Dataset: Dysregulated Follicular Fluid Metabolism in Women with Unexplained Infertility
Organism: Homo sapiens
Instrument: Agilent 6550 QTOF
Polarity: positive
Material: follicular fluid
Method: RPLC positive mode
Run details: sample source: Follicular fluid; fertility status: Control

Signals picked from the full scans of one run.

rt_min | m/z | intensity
15.38 | 209.1199 | 2.2e3
15.38 | 243.1726 | 2.0e3
15.44 | 590.4201 | 2.3e3
15.44 | 887.7808 | 1.9e3
15.44 | 731.6061 | 1.9e3
15.52 | 728.5993 | 6.7e3
15.52 | 261.1295 | 3.3e3
15.52 | 864.7217 | 2.4e3
15.52 | 283.1735 | 2.2e3
15.52 | 462.2746 | 1.9e3
15.52 | 850.7013 | 1.7e3
15.58 | 311.2304 | 1.1e4
15.58 | 297.1936 | 6.1e3
15.58 | 634.3761 | 2.7e3
15.58 | 195.1000 | 2.7e3
15.58 | 293.1689 | 2.4e3
15.58 | 340.2376 | 2.4e3
15.58 | 946.8592 | 1.9e3
15.67 | 714.5854 | 6.0e3
15.67 | 612.6254 | 5.7e3
15.67 | 755.6866 | 1.8e3
15.73 | 825.7667 | 1.0e4
15.73 | 726.6503 | 3.0e3
15.73 | 257.1876 | 2.7e3
15.73 | 798.7370 | 2.7e3
15.73 | 942.8274 | 2.5e3
15.73 | 242.1271 | 2.5e3
15.73 | 209.1519 | 2.1e3
15.73 | 632.4317 | 1.8e3
15.82 | 539.5374 | 7.5e3
15.82 | 840.7206 | 5.6e3
15.82 | 698.6222 | 3.2e3
15.82 | 164.9283 | 2.4e3
15.82 | 937.8904 | 2.0e3
15.82 | 441.2951 | 1.9e3
15.82 | 695.4943 | 1.7e3
15.82 | 105.0689 | 1.7e3
15.82 | 934.8002 | 1.6e3
15.87 | 741.6736 | 5.5e3
15.87 | 894.8350 | 4.5e3
